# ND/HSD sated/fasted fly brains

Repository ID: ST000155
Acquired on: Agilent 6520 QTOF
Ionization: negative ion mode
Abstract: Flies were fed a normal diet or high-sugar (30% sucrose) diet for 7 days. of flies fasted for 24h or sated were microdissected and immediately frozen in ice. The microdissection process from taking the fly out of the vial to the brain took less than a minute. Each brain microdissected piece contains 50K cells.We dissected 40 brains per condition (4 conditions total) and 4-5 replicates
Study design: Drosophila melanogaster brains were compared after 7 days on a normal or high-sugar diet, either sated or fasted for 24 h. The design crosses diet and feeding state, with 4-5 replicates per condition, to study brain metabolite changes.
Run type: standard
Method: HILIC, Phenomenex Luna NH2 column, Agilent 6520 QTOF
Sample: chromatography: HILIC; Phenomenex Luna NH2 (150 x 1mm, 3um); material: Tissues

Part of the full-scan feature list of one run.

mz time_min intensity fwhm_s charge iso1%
259.922 27.30 2.0e3 84 - -
490.802 27.30 1.6e3 92 - -
399.863 27.31 1.6e3 109 - -
234.923 27.33 3.3e3 94 - -
458.830 27.38 2.2e3 402 - -
534.809 27.40 8.5e3 441 - -
281.249 27.40 1.9e3 12 - -
157.126 27.40 1.6e3 23 - -
255.234 27.41 3.2e3 29 - -
413.826 27.41 1.5e3 11 - -
265.148 27.48 7.6e3 20 1 19
413.860 27.53 1.8e3 14 - -
248.973 27.56 1.3e4 42 - -
258.921 27.56 8.2e3 122 - -
210.926 27.56 4.1e3 135 - -
283.265 27.56 1.6e3 17 1 32
457.832 27.58 3.2e3 304 - -
194.937 27.80 1.9e3 15 - -
208.935 27.85 6.9e3 168 - -
196.903 27.85 1.7e3 7 - -
311.906 27.85 1.6e3 41 - -
286.912 27.86 7.0e3 161 1 20
535.809 27.86 3.7e3 430 - -
293.889 27.88 2.4e3 9 - -
476.840 27.90 5.7e3 436 - -
192.903 28.05 1.8e3 136 - -
413.860 28.25 1.6e3 10 - -
517.855 28.43 1.7e3 7 - -
293.891 28.51 1.9e3 89 - -
194.938 28.53 1.9e3 46 - -
294.890 28.70 1.7e3 85 - -
132.937 28.73 1.9e3 41 - -
208.070 28.73 1.6e3 204 - -
194.938 28.86 2.0e3 66 - -
455.835 28.90 1.6e3 101 - -
579.815 28.98 1.7e3 108 - -
370.868 29.16 2.5e3 60 - -
500.835 29.31 1.7e3 9 - -
270.883 29.45 2.0e3 60 - -
234.922 29.81 1.6e3 18 - -
274.881 30.03 1.6e3 80 - -
370.867 30.08 1.8e3 19 - -
705.991 30.15 2.6e3 104 - -
194.939 30.28 1.6e3 25 - -
132.936 30.30 1.9e3 77 - -
440.872 30.51 1.7e3 101 1 44
293.892 30.56 1.9e3 43 - -
248.973 30.58 3.3e3 132 - -
234.923 30.61 1.8e3 76 - -
194.938 30.61 1.5e3 12 - -
370.868 30.78 1.8e3 58 - -
288.910 30.78 1.7e3 6 - -
310.904 30.81 2.1e3 14 - -
270.881 30.83 1.5e3 23 - -
173.959 31.25 2.7e3 9 - -
176.045 31.25 2.3e3 185 - -
210.924 31.26 2.5e3 56 - -
288.909 31.26 2.0e3 143 - -
233.925 31.26 1.6e3 23 - -
156.946 31.28 1.6e3 66 - -
248.971 31.56 2.4e3 11 - -
370.868 31.58 1.5e3 93 - -
578.812 31.91 1.6e3 10 - -
156.946 32.11 1.6e3 28 - -
210.923 32.15 2.1e3 13 - -
210.926 32.21 2.1e3 30 - -
1002.923 32.21 1.8e3 131 - -
208.070 32.31 1.6e3 153 - -
210.922 32.36 1.8e3 10 1 15
352.858 32.38 1.7e3 83 - -
248.972 32.41 2.6e3 7 - -
335.900 32.83 2.5e3 12 - -
248.973 33.23 2.6e3 70 - -
210.925 33.26 2.1e3 39 - -
155.946 33.33 1.5e3 7 - -
210.927 33.38 1.9e3 12 - -
705.992 33.48 2.6e3 297 - -
968.000 33.53 1.7e3 319 - -
157.123 33.65 2.1e3 396 - -
210.924 33.80 2.2e3 25 - -
285.100 33.90 1.5e3 49 - -
210.925 34.25 2.5e3 96 - -
248.974 34.50 3.3e3 37 - -
398.860 34.50 1.8e3 5 - -
285.098 34.55 1.6e3 61 - -
338.896 34.56 1.8e3 132 - -
234.923 34.56 1.5e3 105 - -
208.070 34.66 1.7e3 178 - -
398.864 34.70 1.5e3 39 - -
248.972 34.80 3.3e3 58 - -
210.922 35.43 2.0e3 11 - -
1041.042 35.69 2.6e3 365 - -
210.925 35.74 2.1e3 14 - -
285.100 36.06 1.5e3 48 - -
210.926 36.11 2.9e3 16 - -
194.939 36.16 1.7e3 43 - -
288.908 36.18 1.8e3 57 - -
156.946 36.28 1.5e3 65 - -
210.925 36.93 2.6e3 52 - -
